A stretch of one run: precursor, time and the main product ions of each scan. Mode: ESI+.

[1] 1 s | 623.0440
558.0147:303 541.0093:102 540.0066:999 478.9872:47 477.9895:417 475.9915:174 457.9844:49 455.9861:206 415.9709:97 413.9793:109 393.9724:176 353.9546:51 351.9610:61 333.9505:62 331.9557:87 289.9413:45 288.9315:50

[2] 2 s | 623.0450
558.0190:291 541.0081:141 540.0057:999 478.9921:65 477.9908:352 475.9949:236 457.9876:49 455.9871:157 415.9713:133 413.9771:95 393.9705:164 353.9563:60 351.9586:75 331.9550:83 289.9429:53

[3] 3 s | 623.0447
559.0225:62 558.0174:359 541.0126:141 540.0049:999 477.9900:459 477.0002:45 475.9940:251 457.9842:59 455.9870:162 415.9719:135 413.9767:135 393.9702:200 353.9541:74 351.9570:62 331.9544:113 289.9435:77

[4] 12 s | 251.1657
217.1263:68 216.1234:615 199.1143:64 198.1123:479 156.1018:153 154.0879:285 126.0884:73 114.0917:156 112.0747:104 110.0601:77 85.0282:67 84.9593:55 84.0808:309 82.0629:58 73.0835:57 72.0812:999 70.0648:137

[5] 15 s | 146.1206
87.1002:52 87.0446:181 86.0965:999 84.0807:106 84.0442:56 69.0700:145

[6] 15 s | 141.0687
96.0647:24 95.0601:282 82.0520:132 81.0448:999 68.0505:35

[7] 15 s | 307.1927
223.1446:814 194.1191:99 186.0751:80 176.1078:400 164.1073:670 157.1338:156 150.0926:90 128.1071:461 126.0912:271 123.0552:74 112.0395:81 110.0596:77 98.0963:220 97.0284:85 96.0449:95 95.0497:115 86.0966:350 85.0815:72 84.0811:999 81.0336:96 70.0657:91 69.0708:93

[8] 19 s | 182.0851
136.0750:95 123.0438:85 120.0544:36 119.0489:203 118.0646:34 117.0563:32 108.0530:24 107.0490:237 105.0445:42 96.0522:21 95.0493:334 94.0415:34 92.0569:62 91.0543:999 77.0393:192 65.0389:76

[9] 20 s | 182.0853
136.0750:58 123.0446:90 119.0486:141 118.0636:26 117.0579:33 107.0489:266 105.0437:36 103.0541:26 95.0492:265 94.0402:30 92.0575:44 91.0541:999 77.0383:137 65.0389:38

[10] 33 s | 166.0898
120.0813:325 105.0455:87 104.0575:85 103.0547:999 102.0469:50 95.0500:69 93.0702:48 91.0541:265 84.9589:88 79.0550:90 77.0391:256

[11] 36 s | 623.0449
559.0210:53 558.0167:373 541.0067:93 540.0059:999 477.9890:416 475.9943:254 457.9787:46 455.9882:108 415.9751:106 413.9767:165 393.9704:157 353.9576:52 351.9598:55 333.9557:46 331.9570:78 289.9441:51

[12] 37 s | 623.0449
558.0177:301 541.0093:118 540.0068:999 477.9899:344 475.9940:156 457.9853:47 455.9848:155 415.9734:86 413.9764:111 393.9706:211 351.9611:84 331.9541:57 289.9448:62 269.9379:40

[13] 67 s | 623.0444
558.0173:313 541.0082:117 540.0051:999 478.9854:55 477.9899:408 475.9943:175 457.9820:41 455.9897:184 415.9696:131 413.9787:73 393.9689:185 353.9596:46 351.9566:51 331.9566:84 289.9434:72 269.9378:46

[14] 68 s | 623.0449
559.0212:55 558.0184:292 541.0118:93 540.0063:999 478.9894:54 477.9900:398 475.9936:204 457.9887:84 455.9918:187 415.9737:95 413.9776:113 395.9653:53 393.9713:190 354.9392:47 352.9424:47 351.9631:66 331.9546:91 289.9427:54 125.9913:48

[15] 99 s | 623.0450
559.0207:65 558.0165:345 541.0101:116 540.0070:999 477.9879:333 475.9932:240 457.9825:76 455.9864:172 415.9737:125 413.9771:132 395.9652:44 393.9695:157 373.9646:43 351.9631:77 331.9528:73 289.9441:63

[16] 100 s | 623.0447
559.0220:54 558.0162:273 541.0063:123 540.0063:999 478.9813:65 477.9885:385 475.9945:261 455.9889:169 415.9700:80 413.9732:119 393.9719:150 353.9598:50 351.9608:58 331.9549:108

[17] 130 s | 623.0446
559.0207:47 558.0167:381 541.0120:92 540.0060:999 478.9767:43 477.9904:377 475.9939:177 457.9833:47 455.9877:208 415.9716:122 413.9791:147 395.9632:50 393.9699:234 373.9623:46 351.9591:62 331.9505:119 290.9274:47 289.9436:57 287.9440:45

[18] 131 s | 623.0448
559.0145:45 558.0173:333 541.0084:98 540.0065:999 478.9720:49 477.9880:370 475.9960:259 457.9853:70 455.9860:200 415.9728:126 413.9741:108 393.9703:176 353.9552:61 351.9578:88 331.9529:95 311.9481:54 290.9258:44 289.9442:41 287.9476:45 269.9383:67 267.9405:52

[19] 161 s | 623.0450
559.0184:52 558.0164:305 541.0089:140 540.0052:999 478.9917:51 477.9879:464 475.9928:181 455.9883:161 415.9713:121 413.9805:97 393.9723:203 373.9618:48 351.9580:98 331.9534:127

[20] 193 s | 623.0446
558.0166:309 541.0094:106 540.0054:999 477.9905:410 475.9926:100 455.9868:191 415.9702:61 393.9716:206 351.9561:46 331.9522:75

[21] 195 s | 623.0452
558.0143:352 541.0063:114 540.0063:999 478.9920:73 477.9908:380 475.9967:171 457.9825:65 455.9845:208 415.9707:107 413.9791:129 393.9706:172 351.9631:50 331.9526:84 311.9511:50

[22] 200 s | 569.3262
338.6786:752 303.1915:765 209.1021:869 180.1028:999 86.0972:791

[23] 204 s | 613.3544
598.2436:572 570.0267:627 375.6721:518 214.1210:618 200.1111:554 120.0793:590 90.9787:999

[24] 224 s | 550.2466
427.1534:59 426.1553:242 425.1479:999 394.1801:44 393.1767:124 392.1717:257 391.1552:54 374.1570:44 276.1526:44 274.1461:81 273.1356:276 267.0050:48 260.0725:227 229.1049:90 205.0981:455 187.0868:134 180.1028:111 124.0751:60 116.0716:45 84.0802:47

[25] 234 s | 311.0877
245.1019:63 230.0797:61 218.0233:49 174.0629:27 173.0593:137 157.0792:86 156.0769:999 156.0114:245 155.0683:55 154.0609:198 141.0530:115 127.0502:62 124.0512:33 110.0604:56 109.0466:57 108.0444:736 99.0560:36 93.0545:42 92.0498:415 82.0284:25 80.0487:41 65.0389:51

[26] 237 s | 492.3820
476.3687:89 475.3618:292 474.3575:999 406.0580:55 290.1006:81 281.2248:65 261.1575:57 180.1025:82 173.1350:61 128.0706:324 123.0436:58 110.0611:65 90.9758:55

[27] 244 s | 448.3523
432.3368:46 431.3331:299 430.3311:999 429.3188:116 428.3165:428 412.3193:30 401.3018:21 383.2891:24 273.2225:61 255.2126:51 213.1672:24 180.1044:21 178.1257:24 161.1312:49 159.1186:24 140.1073:20 129.0725:38 128.0701:198 121.1012:23 100.0751:30

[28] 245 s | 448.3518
432.3371:45 431.3353:349 430.3315:999 428.3199:30 412.3217:32 273.2213:41 255.2106:48 161.1324:56 140.1066:23 128.0706:155 100.0753:73

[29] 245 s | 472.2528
409.1970:49 347.1592:154 318.7198:50 284.9790:52 226.1243:50 181.1036:129 180.1020:999 168.0657:50 124.0729:102 86.0979:49

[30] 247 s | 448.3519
432.3370:39 431.3364:248 430.3319:999 428.3181:22 383.2984:21 273.2239:53 271.2024:22 255.2109:41 161.1305:31 128.0711:103 100.0751:27

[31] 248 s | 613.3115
591.3192:39 570.3128:26 569.3112:60 491.2402:123 490.2310:225 489.2289:68 466.2318:31 399.1362:28 399.1108:30 367.1677:36 366.1531:386 365.1482:999 343.1627:138 325.1514:229 323.1300:28 322.1686:38 321.1601:96 313.1540:132 279.1485:46 215.1434:36 202.0803:38 146.0566:54

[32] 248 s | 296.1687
286.1632:136 285.1602:593 283.1429:103 271.1457:69 270.1412:73 269.1273:71 239.1542:120 214.9180:65 211.1292:79 186.9221:59 180.0990:91 164.0706:245 136.0727:165 126.0908:78 125.0833:580 124.0760:999 122.0605:80 121.0900:59 110.0599:239 96.0813:152

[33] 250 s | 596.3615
596.3602:27 594.3337:95 593.3268:289 471.2660:30 470.2620:146 469.2519:130 468.2465:163 467.2378:34 346.1786:97 345.1737:524 344.1703:999 343.1649:477

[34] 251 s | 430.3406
428.1783:81 304.1168:76 282.8582:71 273.2222:186 255.2074:114 234.9746:75 180.0955:62 179.1026:84 161.1342:112 156.1016:76 147.1194:114 128.0697:999 121.1031:84 119.0866:76 71.0489:78

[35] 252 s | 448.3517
432.3386:44 431.3347:350 430.3316:999 273.2210:49 255.2112:53 161.1332:63 156.1029:23 140.1066:27 128.0708:337 100.0759:37

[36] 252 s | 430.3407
383.3099:45 301.1570:39 274.2276:59 273.2191:210 256.2133:44 255.2114:80 175.1470:33 162.1435:43 161.1317:258 156.1027:66 145.0949:40 140.1064:56 133.0995:77 129.0751:66 128.0706:999 123.1149:37 116.0716:44 110.0596:73 105.0710:35 100.0745:75 95.0845:35 69.0726:33

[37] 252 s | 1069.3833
450.3472:38 448.3403:151 431.3379:322 430.3313:999

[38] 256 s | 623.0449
558.0178:345 541.0103:115 540.0067:999 477.9878:387 475.9923:237 457.9852:64 455.9867:162 415.9720:142 413.9760:158 393.9713:270 351.9600:75 331.9564:100 291.9380:56 289.9448:55

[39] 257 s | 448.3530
432.3286:50 431.3389:172 430.3323:999 428.3426:45 428.3094:78 406.3058:78 334.9838:42 285.0149:44 273.2220:71 271.1996:49 255.2073:59 185.1362:45 161.1331:99 156.0996:54 133.1015:51 128.0696:173 110.0756:45

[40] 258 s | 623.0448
602.0260:53 558.0172:266 541.0100:130 540.0076:999 478.9919:55 477.9904:336 475.9908:198 457.9795:66 455.9868:219 415.9736:127 413.9777:85 395.9673:55 393.9717:169 351.9599:83 331.9553:82 289.9489:72 269.9400:59

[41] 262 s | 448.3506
432.3443:55 431.3359:269 430.3327:999 429.3146:44 428.3070:72 427.2552:27 309.9004:30 274.2239:30 273.2209:145 271.1997:38 256.2124:30 255.2106:109 215.1828:33 172.0818:28 161.1324:205 159.1161:53 157.1040:38 156.1044:124 140.1053:42 134.1028:35 128.0724:49 100.0738:38

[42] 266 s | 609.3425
487.1442:47 484.2417:66 361.1705:47 304.1750:139 303.1716:517 180.1022:999 123.0440:48

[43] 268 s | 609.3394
485.2597:53 476.2459:33 361.1808:44 304.1681:34 303.1705:546 301.1530:37 287.1393:52 274.9297:41 181.1028:235 180.1017:999 164.0704:41 124.0753:57

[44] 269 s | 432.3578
430.3315:107 430.2652:53 416.3414:63 415.3385:401 414.3391:999 273.2193:73 255.2083:78 239.1866:53 163.1151:54 162.9204:62 107.0893:52

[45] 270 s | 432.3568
430.3361:36 416.3396:60 415.3402:378 414.3367:999 396.3270:47 295.0138:20 273.2217:64 255.2059:51 163.1080:21 161.1330:59 159.1169:20 147.1200:23 124.1101:36 113.0796:31 112.0756:314 100.0220:33 84.9585:30 84.0812:49

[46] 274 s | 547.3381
545.3195:32 523.2001:26 495.2176:72 462.1989:38 453.2435:28 447.2436:37 445.1935:25 443.9944:25 427.1948:36 425.2672:29 424.2583:41 423.2479:97 422.2418:95 409.1738:75 376.9478:36 300.1787:256 299.1750:999 213.1676:35 177.0888:24

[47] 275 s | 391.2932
356.2674:277 355.2628:999 337.2520:225 241.1949:198 225.1655:168 215.1793:197 213.1644:487 207.1376:237 201.1627:175 199.1459:210 173.1342:177 167.1072:223 161.1329:317 159.1163:199 147.1176:399 145.0999:230 133.1021:183 121.1010:183 119.0863:260 107.0853:275 105.0690:237 93.0699:211

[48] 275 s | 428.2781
378.0714:369 377.0849:402 373.2836:667 356.2662:431 355.2621:999 340.0458:478 302.1004:284

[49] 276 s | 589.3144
467.2360:252 466.2309:532 465.2251:999 464.2179:995 463.2058:65 462.2001:75 448.2255:52 447.2095:120 422.2421:100 421.2321:199 407.2146:50 406.2097:192 405.2025:109 393.2078:59 348.2085:169 347.1950:71 346.1887:126 344.1703:68 343.1663:339 333.1832:53 301.1541:47 299.1406:113

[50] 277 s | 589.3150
467.2324:58 466.2312:472 465.2247:870 464.2167:999 451.2119:38 447.2200:75 422.2359:57 421.2361:221 407.2176:50 406.2116:233 405.1992:96 393.2029:107 392.1961:162 349.2074:122 348.2073:211 346.1893:102 344.1749:43 343.1670:166 334.1946:33 333.1877:143 301.1544:39 299.1405:98

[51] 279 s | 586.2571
571.2914:61 558.2479:89 540.2474:59 466.2383:265 465.2317:493 464.2210:999 447.2160:59 426.8155:41 421.2362:176 406.2067:172 405.2019:53 392.1976:174 374.1860:51 348.2049:155 346.1952:140 334.1862:44 333.1814:97 309.0991:44 301.1553:90 299.1349:81 164.9205:99 156.0779:51

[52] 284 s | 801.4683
676.3623:88 645.2885:45 643.7268:47 513.2984:71 512.2946:366 511.2916:999 500.2872:54 499.2942:156 388.2184:67 387.2200:131 374.2047:112 304.1738:211 303.1689:844 292.1721:71 291.1756:74 272.1654:45 209.1287:85 181.1068:43 181.0814:66 180.1005:115

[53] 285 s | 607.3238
482.2267:140 480.2037:66 464.2269:57 357.1418:57 341.1425:87 305.1543:91 303.1685:146 299.1361:55 291.1685:283 287.1387:61 278.9208:57 274.1594:70 273.1595:218 180.1056:188 168.1040:83 167.0922:303 166.0867:999 162.9140:56 158.9661:76 148.0768:217

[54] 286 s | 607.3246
483.2246:49 464.2247:49 357.1478:75 303.1725:54 303.1365:92 293.1912:86 291.1690:470 274.1621:73 273.1567:200 180.1044:153 168.1004:76 167.0904:112 166.0864:999 149.0797:94 148.0753:251 58.9618:47

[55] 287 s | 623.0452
558.0157:380 541.0067:131 540.0064:999 478.9902:54 477.9901:399 475.9953:184 457.9865:82 455.9880:186 415.9749:189 413.9770:101 393.9737:275 373.9609:49 351.9617:102 331.9539:72 289.9428:55 287.9511:53 269.9386:44 125.9922:71

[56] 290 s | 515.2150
435.2456:64 417.2332:67 397.2576:53 396.2577:246 395.2548:999 327.1735:66 175.0348:53 142.9388:615

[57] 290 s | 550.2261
547.2073:33 546.2125:62 545.2132:128 529.1984:77 528.2031:347 527.2002:999 511.1944:52 510.1969:56 509.1909:355 449.2540:46 448.2438:203 447.2409:503 447.1850:30 430.2321:30 429.2321:181 413.2349:50 412.2189:56 411.2233:256

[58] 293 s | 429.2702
366.0482:863 335.2382:969 308.8940:878 214.1734:863 204.9575:999 178.8916:954 173.1376:893 152.9001:863

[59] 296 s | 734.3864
466.2514:45 434.2041:156 433.2095:311 432.2068:999 431.1913:58 430.1866:67 307.1242:200 305.1112:56 303.1666:50 204.9710:45

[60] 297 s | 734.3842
665.2468:52 643.9976:55 434.2117:163 433.2056:480 432.2074:999 431.1977:68 430.1868:205 310.1245:62 307.1209:353 305.1084:199 303.1694:130 180.1036:56

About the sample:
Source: Homo sapiens
Mass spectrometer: maXis
Preparation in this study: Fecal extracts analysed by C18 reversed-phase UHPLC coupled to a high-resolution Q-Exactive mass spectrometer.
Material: feces
Clinical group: Crohn's disease
Study: IBD Severity Part 2 Human Samples
